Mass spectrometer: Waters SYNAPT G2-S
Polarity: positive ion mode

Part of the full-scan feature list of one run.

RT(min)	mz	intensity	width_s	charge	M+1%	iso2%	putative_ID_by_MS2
1.99	149.060	5.4e4	21	-	-	-
1.99	144.081	3.4e4	24	-	-	-
1.99	118.065	3.2e4	17	-	-	-
1.99	165.054	2.5e4	17	-	-	-
1.99	134.060	2.5e4	21	-	-	-
1.99	139.039	2.3e4	17	-	-	-
1.99	302.195	2.0e4	12	-	-	-
1.99	121.065	2.0e4	17	-	-	-
1.99	185.081	1.9e4	21	-	-	-
1.99	179.070	1.8e4	25	-	-	-
1.99	123.044	1.5e4	17	-	-	-
1.99	170.060	1.5e4	24	-	-	-
1.99	137.060	1.4e4	17	-	-	-
1.99	111.044	1.4e4	21	-	-	-
1.99	163.039	1.1e4	12	-	-	-
1.99	107.049	1.0e4	25	-	-	-
1.99	141.055	1.0e4	24	-	-	-
1.99	119.049	7.3e3	34	-	-	-
1.99	326.086	6.6e3	16	-	-	-
1.99	197.092	5.9e3	21	-	-	-
1.99	150.055	5.8e3	24	-	-	-
1.99	167.070	5.7e3	21	-	-	-
1.99	109.029	4.8e3	24	-	-	-
1.99	194.080	4.5e3	17	-	-	-
1.99	211.108	3.9e3	29	-	-	-
1.99	238.106	3.8e3	21	-	-	-
1.99	269.149	3.7e3	25	-	-	-
1.99	131.050	3.7e3	71	-	-	-
1.99	190.086	3.5e3	21	-	-	-
1.99	251.091	3.4e3	24	-	-	-
1.99	326.159	3.2e3	29	-	-	-
1.99	160.076	3.1e3	29	-	-	-
1.99	109.065	3.0e3	29	-	-	-
1.99	197.080	2.9e3	24	-	-	-
2.05	319.136	2.1e6	16	-	-	-
2.05	305.156	2.0e5	16	-	-	-
2.05	297.153	5.7e4	21	-	-	-
2.05	190.050	4.1e4	21	-	-	-
2.05	147.044	3.0e4	29	-	-	-
2.05	162.055	1.8e4	16	-	-	-
2.05	166.086	1.4e4	16	-	-	-
2.05	199.021	1.1e4	16	-	-	-
2.05	172.039	8.2e3	25	-	-	-
2.05	212.090	4.7e3	16	-	-	-
2.05	403.156	3.5e3	16	-	-	-
2.05	208.097	3.1e3	24	-	-	-
2.13	341.180	3.4e5	21	-	-	-
2.13	103.039	5.4e4	17	-	-	-
2.13	235.117	3.4e4	24	-	-	-
2.13	279.143	2.2e4	13	-	-	-
2.13	191.091	2.0e4	29	-	-	-
2.13	207.122	1.5e4	24	-	-	-
2.13	131.070	7.5e3	21	-	-	-
2.13	175.096	6.4e3	13	-	-	-
2.13	197.128	4.2e3	24	-	-	-
2.19	371.227	1.4e6	17	-	-	-
2.19	133.086	1.3e5	13	-	-	-
2.19	177.112	9.1e4	17	1	8	-
2.19	221.138	2.4e4	12	-	-	-
2.19	385.145	2.4e4	24	1	18	-
2.19	265.163	1.6e4	12	-	-	-
2.19	381.113	9.3e3	25	-	-	-
2.19	393.077	7.4e3	33	-	-	-
2.19	152.071	5.2e3	42	-	-	-
2.19	309.189	5.1e3	21	-	-	-
2.19	422.136	4.7e3	13	-	-	-
2.19	425.141	3.3e3	25	-	-	-
2.28	130.050	9.3e5	13	-	-	-
2.28	265.118	6.0e5	13	-	-	-
2.28	437.140	1.8e5	13	-	-	-
2.28	248.091	1.7e5	17	-	-	-
2.28	136.076	1.2e5	17	-	-	-
2.28	129.066	1.2e5	22	-	-	-
2.28	147.077	6.7e4	17	-	-	-
2.28	267.122	8.6e3	17	-	-	-
2.28	401.140	3.9e3	45	-	-	-
2.34	437.234	5.6e5	21	-	-	-
2.34	118.065	4.7e5	17	1	7	-
2.34	160.043	1.7e5	21	-	-	-
2.34	415.252	1.2e5	21	-	-	-
2.34	366.110	6.6e4	17	-	-	-
2.34	177.055	4.1e4	17	-	-	-
2.34	123.044	2.7e4	21	-	-	-
2.34	340.174	2.2e4	13	-	-	-
2.34	344.205	1.9e4	29	-	-	-
2.34	180.065	9.7e3	34	-	-	-
2.34	411.220	5.0e3	21	-	-	-
2.34	117.034	4.7e3	24	-	-	-
2.34	325.124	4.6e3	34	-	-	-
2.34	397.148	4.2e3	21	-	-	-
2.34	164.071	4.1e3	29	-	-	-
2.34	175.112	3.0e3	24	-	-	-
2.42	130.066	7.1e4	16	-	-	-
2.42	199.096	4.3e4	17	-	-	-
2.42	139.075	1.7e4	29	-	-	-
2.42	158.060	1.4e4	29	-	-	-
2.42	342.190	8.2e3	24	1	21	-
2.42	326.196	4.8e3	21	-	-	-
2.42	423.161	4.1e3	29	-	-	-
2.48	397.109	1.5e6	17	1	15	-
2.48	163.075	7.5e4	17	-	-	-
2.48	283.114	5.2e4	25	-	-	-
2.48	221.078	3.8e4	17	-	-	-
2.48	134.060	2.1e4	21	-	-	-
2.48	135.081	1.7e4	21	-	-	-
2.48	125.060	1.4e4	25	-	-	-
2.48	121.029	1.3e4	21	-	-	-
2.48	151.075	7.8e3	29	-	-	-
2.48	105.070	6.4e3	24	-	-	-
2.48	316.211	4.6e3	21	-	-	-
2.48	181.086	3.2e3	24	-	-	-
2.48	205.087	3.1e3	25	-	-	-
2.54	302.195	4.7e4	16	-	-	-
2.54	239.089	5.7e3	16	-	-	-
2.54	367.135	5.0e3	12	-	-	-
2.54	469.203	2.9e3	16	-	-	-
2.62	369.151	1.2e5	20	-	-	-
2.62	451.119	3.9e4	13	-	-	-
2.62	130.050	2.0e4	13	-	-	-
2.62	135.044	1.8e4	17	-	-	-
2.62	225.110	9.5e3	25	-	-	-
2.62	207.101	8.5e3	17	-	-	-
2.62	211.144	8.1e3	17	-	-	-
2.62	323.105	5.6e3	20	-	-	-
2.62	135.117	5.3e3	17	-	-	-
2.62	269.135	4.1e3	17	-	-	-
2.62	107.086	3.6e3	17	-	-	-
2.68	303.086	5.3e4	17	-	-	-
2.68	328.211	1.5e4	17	1	19	-
2.68	119.086	5.3e3	17	-	-	-
2.68	289.086	4.8e3	25	-	-	-
2.68	387.125	4.1e3	17	-	-	-
2.68	189.091	3.8e3	37	-	-	-
2.68	223.094	3.1e3	42	-	-	-
2.76	374.083	4.7e4	17	1	16	-
2.76	235.169	4.3e4	17	-	-	-
2.76	130.065	3.6e4	17	-	-	-
2.76	199.021	3.0e4	17	-	-	-
2.76	232.985	2.8e4	13	-	-	-
2.76	237.073	2.3e4	17	-	-	-
2.76	177.127	1.3e4	12	-	-	-
2.76	451.192	1.2e4	17	1	25	-
2.76	429.210	8.2e3	20	-	-	-
2.76	160.043	7.1e3	20	-	-	-
2.76	159.117	4.0e3	17	-	-	-
2.82	121.029	8.9e5	12	-	-	-
2.82	153.055	1.5e4	17	-	-	-
2.82	134.060	1.2e4	17	-	-	-
2.82	330.226	7.5e3	20	-	-	-
2.82	193.086	3.7e3	20	-	-	-
2.82	249.110	3.2e3	20	-	-	-
2.90	434.136	2.1e4	15	-	-	-
2.90	383.130	1.0e4	24	1	14	-
2.90	265.104	5.4e3	33	-	-	-
2.90	416.126	3.3e3	12	-	-	-
2.90	307.115	3.3e3	37	-	-	-
2.96	279.131	1.3e5	17	-	-	-
2.96	344.205	5.5e4	12	1	17	-
2.96	130.050	1.1e4	17	-	-	-
2.96	288.083	7.4e3	20	-	-	-
2.96	207.065	4.8e3	20	-	-	-
2.96	291.130	4.7e3	29	-	-	-
2.96	471.216	4.2e3	32	-	-	-
2.96	425.176	4.1e3	20	1	27	-
2.96	359.130	3.6e3	37	-	-	-
2.96	329.102	2.9e3	17	-	-	-
2.96	407.094	2.9e3	17	-	-	-
3.01	221.078	7.5e4	20	-	-	-
3.01	239.089	2.9e4	25	-	-	-
3.01	217.158	8.9e3	29	-	-	-
3.01	483.145	5.6e3	37	-	-	-
3.01	481.259	3.9e3	29	-	-	-
3.01	437.234	3.3e3	24	-	-	-
3.01	425.139	2.9e3	33	-	-	-
3.09	302.141	4.3e3	25	-	-	-
3.09	399.124	3.9e3	20	-	-	-
3.09	304.154	3.4e3	29	-	-	-
3.15	149.060	7.6e5	12	-	-	-
3.15	121.065	4.2e5	12	-	-	-
3.15	261.109	5.8e4	13	-	-	-
3.15	191.070	3.5e4	17	-	-	-
3.15	203.106	3.5e4	13	-	-	-
3.15	251.022	2.4e4	12	-	-	-
3.15	157.101	2.3e4	13	-	-	-
3.15	205.017	1.9e4	12	-	-	-
3.15	118.065	1.6e4	17	-	-	-
3.15	167.070	1.3e4	17	-	-	-
3.15	147.983	1.3e4	17	-	-	-
3.15	125.060	7.8e3	25	-	-	-
3.15	267.120	7.6e3	21	-	-	-
3.15	175.112	5.6e3	17	-	-	-
3.15	123.044	5.5e3	17	-	-	-
3.15	311.145	5.1e3	37	-	-	-
3.15	107.049	4.4e3	28	-	-	-
3.15	134.060	3.8e3	21	-	-	-
3.15	265.142	3.1e3	29	-	-	-
3.15	235.095	2.9e3	37	-	-	-
3.23	387.161	6.1e4	32	-	-	-
3.23	311.147	1.7e4	28	-	-	-
3.23	463.155	1.2e4	17	-	-	-
3.23	293.137	1.1e4	25	-	-	-
3.23	120.081	7.5e3	25	-	-	-
3.23	247.132	7.3e3	17	-	-	-
3.23	229.121	5.0e3	17	-	-	-
3.23	223.976	4.9e3	13	-	-	-
3.23	275.127	4.1e3	24	-	-	-
3.29	272.185	4.1e4	20	-	-	-
3.29	345.151	1.9e4	17	-	-	-
3.29	330.226	1.2e4	17	-	-	-
3.29	188.070	5.0e3	20	-	-	-
3.29	273.166	2.9e3	15	-	-	-
3.37	385.145	2.2e4	15	1	19	-
3.37	284.185	4.3e3	15	-	-	-
3.37	209.115	3.6e3	42	-	-	-
3.43	403.135	3.0e4	17	-	-	-
3.43	221.078	1.4e4	12	-	-	-
3.43	135.081	8.0e3	12	-	-	-
3.43	307.151	4.2e3	17	-	-	-
3.49	330.136	1.3e4	20	-	-	-
3.57	170.060	9.1e4	13	-	-	-
3.57	332.242	7.5e3	25	-	-	-
3.57	425.141	4.9e3	20	-	-	-
3.63	121.029	2.1e4	17	-	-	-
3.63	443.127	7.9e3	37	-	-	-
3.63	407.165	4.2e3	24	1	20	-
3.63	137.060	3.3e3	28	-	-	-
3.63	151.075	2.9e3	17	-	-	-
3.71	421.145	1.5e6	17	1	18	3
3.71	363.143	1.1e6	17	1	18	2
3.71	159.117	5.6e5	17	1	10	1	C12H15+
3.71	381.153	2.1e5	17	-	-	-
3.71	819.300	1.8e5	25	1	37	-
3.71	345.132	7.2e4	17	1	17	-
3.71	437.117	5.8e4	20	1	20	-
3.71	299.127	4.7e4	17	1	18	-
3.71	281.116	4.2e4	17	1	18	-
3.71	327.122	3.9e4	25	1	18	-
3.71	271.132	3.6e4	17	-	-	-
3.71	117.070	3.2e4	17	1	10	-
3.71	403.135	3.2e4	17	1	20	-
3.71	253.121	2.5e4	17	-	-	-
3.71	130.065	2.0e4	37	-	-	-
3.71	317.137	1.9e4	17	-	-	-
3.71	369.150	1.8e4	21	-	-	-
3.71	483.145	1.7e4	20	-	-	-
3.71	201.127	1.6e4	21	-	-	-
3.71	835.267	1.6e4	25	1	39	-
3.71	400.126	1.4e4	28	2	51	-
3.71	171.117	1.3e4	21	-	-	-
3.71	608.209	1.3e4	32	-	-	-
3.71	205.122	1.3e4	12	-	-	-
3.71	377.089	1.3e4	17	1	21	-
3.71	302.195	1.2e4	21	-	-	-
3.71	219.059	1.1e4	25	2	21	-
3.71	210.054	1.1e4	17	2	26	-
3.71	115.055	1.1e4	21	-	-	-
3.71	267.121	1.0e4	21	-	-	-
3.71	309.111	1.0e4	17	-	-	-
3.71	128.062	9.9e3	17	-	-	-
3.71	131.086	9.2e3	17	-	-	-
3.71	416.190	9.0e3	25	-	-	-
3.71	237.127	8.5e3	25	-	-	-
3.71	841.282	7.0e3	37	-	-	-
3.71	213.127	5.2e3	25	-	-	-
3.71	394.033	4.8e3	25	-	-	-
3.71	143.086	4.5e3	17	-	-	-
3.71	328.210	4.3e3	24	-	-	-
3.71	301.141	4.3e3	17	-	-	-
3.71	399.163	3.9e3	17	-	-	-
3.71	141.070	3.8e3	25	-	-	-
3.71	145.065	3.7e3	17	-	-	-
3.71	187.111	3.7e3	21	-	-	-
3.71	215.106	3.6e3	28	-	-	-
3.71	172.976	3.5e3	20	-	-	-
3.71	307.114	3.0e3	20	-	-	-
3.71	419.100	2.9e3	40	-	-	-
3.71	249.111	2.9e3	45	-	-	-
3.77	383.130	2.4e4	17	-	-	-
3.77	259.094	3.5e3	29	-	-	-
3.77	207.100	3.1e3	17	-	-	-
3.85	131.049	2.2e4	20	-	-	-
3.85	103.055	1.4e4	15	-	-	-
3.85	233.116	6.9e3	20	-	-	-
3.85	425.143	6.2e3	12	-	-	-
3.85	433.109	5.5e3	20	1	24	-
3.85	481.130	4.5e3	32	-	-	-
3.85	407.131	3.3e3	20	1	28	-
3.85	189.091	3.2e3	32	-	-	-
3.91	185.115	1.4e4	17	-	-	-
3.96	421.145	1.9e6	15	1	18	3
3.96	159.117	6.3e5	15	1	11	-	C12H15+
3.96	245.114	4.1e5	12	-	-	-
3.96	205.122	3.9e5	12	1	12	-
3.96	163.076	2.2e5	15	1	9	-
3.96	117.070	2.0e5	15	1	9	-
3.96	416.190	8.1e4	15	-	-	-
3.96	617.214	7.8e4	20	2	61	-
3.96	107.049	4.5e4	15	-	-	-
3.96	147.081	4.0e4	15	-	-	-
3.96	131.086	3.8e4	15	-	-	-
3.96	115.054	3.5e4	15	-	-	-
3.96	129.070	3.3e4	15	-	-	-
3.96	177.091	3.1e4	15	-	-	-
3.96	317.137	3.0e4	15	1	22	-
3.96	299.127	2.8e4	15	-	-	-
3.96	819.300	2.5e4	15	-	-	-
3.96	119.086	2.2e4	15	-	-	-
3.96	128.062	1.7e4	15	-	-	-
3.96	281.116	1.5e4	15	-	-	-
3.96	459.195	1.5e4	20	-	-	-
3.96	409.132	1.1e4	17	-	-	-
3.96	452.074	1.0e4	24	1	27	-
3.96	177.127	9.5e3	25	-	-	-
3.96	439.121	9.5e3	15	-	-	-
3.96	105.070	9.3e3	15	-	-	-
3.96	201.127	8.5e3	15	-	-	-
3.96	157.101	8.1e3	15	-	-	-
3.96	116.060	7.4e3	20	-	-	-
3.96	263.106	7.4e3	37	-	-	-
3.96	144.093	6.3e3	17	-	-	-
3.96	141.018	6.2e3	24	-	-	-
3.96	399.163	6.0e3	15	-	-	-
3.96	255.137	5.7e3	15	-	-	-
3.96	135.081	5.6e3	15	-	-	-
3.96	335.148	5.0e3	20	-	-	-
3.96	143.086	5.0e3	15	-	-	-
3.96	171.117	4.6e3	15	-	-	-
3.96	181.101	4.6e3	17	-	-	-
3.96	155.085	4.3e3	20	-	-	-
3.96	145.065	4.2e3	15	-	-	-
3.96	201.049	4.2e3	24	-	-	-
3.96	141.070	4.0e3	15	-	-	-
3.96	842.285	3.4e3	29	-	-	-
3.96	153.069	3.1e3	15	-	-	-
4.04	833.279	6.6e3	20	1	36	-
4.10	226.049	1.5e4	21	2	24	-
4.10	265.104	9.7e3	17	-	-	-
4.10	349.127	7.0e3	17	-	-	-
4.10	203.046	3.0e3	24	-	-	-
4.18	395.132	2.6e5	17	1	17	3
4.18	191.107	2.0e5	12	1	11	1
4.18	847.259	5.9e4	12	1	39	-
4.18	377.122	3.7e4	17	1	21	-
4.18	359.111	2.8e4	17	1	19	-
4.18	638.688	1.4e4	20	-	-	-
4.18	331.117	1.1e4	21	1	18	-
4.18	317.068	9.7e3	17	-	-	-
4.18	417.114	9.0e3	12	1	19	-
4.18	391.068	7.3e3	17	-	-	-
4.18	303.122	7.1e3	17	1	17	-
4.18	267.119	6.4e3	28	-	-	-
4.18	313.106	5.7e3	21	-	-	-
4.18	457.106	5.6e3	25	-	-	-
4.18	159.039	5.4e3	17	-	-	-
4.18	201.091	3.7e3	20	-	-	-
4.18	433.080	3.4e3	17	-	-	-
4.18	341.100	3.3e3	25	-	-	-
4.24	121.029	6.6e3	20	-	-	-
4.32	271.164	1.5e5	12	-	-	-	C13H23N2O4+
4.32	130.050	2.7e4	12	-	-	-
4.32	129.066	1.4e4	17	-	-	-
4.32	125.096	9.8e3	12	-	-	-
4.32	328.210	9.1e3	12	-	-	-
4.32	433.108	4.5e3	15	-	-	-
4.32	303.194	2.9e3	25	-	-	-
4.38	369.150	7.8e5	12	1	14	2	C16H26NaO8+
4.38	293.145	3.4e5	12	-	-	-
4.38	311.148	1.1e5	15	-	-	-
4.38	135.117	2.8e4	12	1	9	-
4.38	254.138	2.3e4	17	-	-	-
4.38	385.122	1.9e4	15	-	-	-
4.38	107.086	1.9e4	17	-	-	-
4.38	812.214	1.5e4	33	1	59	-
4.38	247.132	1.3e4	12	-	-	-
4.38	193.062	1.3e4	28	-	-	-
4.38	797.249	1.2e4	28	1	46	-
4.38	193.120	1.1e4	17	-	-	-
4.38	275.126	1.1e4	20	-	-	-
4.38	184.056	9.3e3	20	-	-	-
4.38	781.280	6.6e3	33	-	-	-
4.38	400.080	6.3e3	25	-	-	-
4.38	295.151	5.6e3	17	-	-	-
4.38	249.148	5.5e3	20	-	-	-
4.38	231.137	4.7e3	20	-	-	-
4.38	229.121	4.6e3	24	-	-	-
4.38	253.153	4.5e3	33	-	-	-
4.38	118.065	4.3e3	17	-	-	-
4.38	105.070	4.2e3	17	-	-	-
4.38	257.117	4.0e3	25	-	-	-
4.38	431.121	3.8e3	48	-	-	-
4.38	803.265	3.3e3	33	-	-	-
4.38	219.137	3.3e3	20	-	-	-
4.38	286.200	3.1e3	40	-	-	-
4.38	401.086	3.0e3	33	-	-	-
4.44	435.124	9.2e5	12	1	17	3
4.44	219.101	3.3e5	15	1	11	1
4.44	259.093	2.2e5	15	1	11	-	C13H16NaO4+
4.44	191.106	1.6e5	15	1	11	-
4.44	421.145	1.2e5	15	1	19	-
4.44	177.127	7.9e4	12	-	-	-	C12H17O+
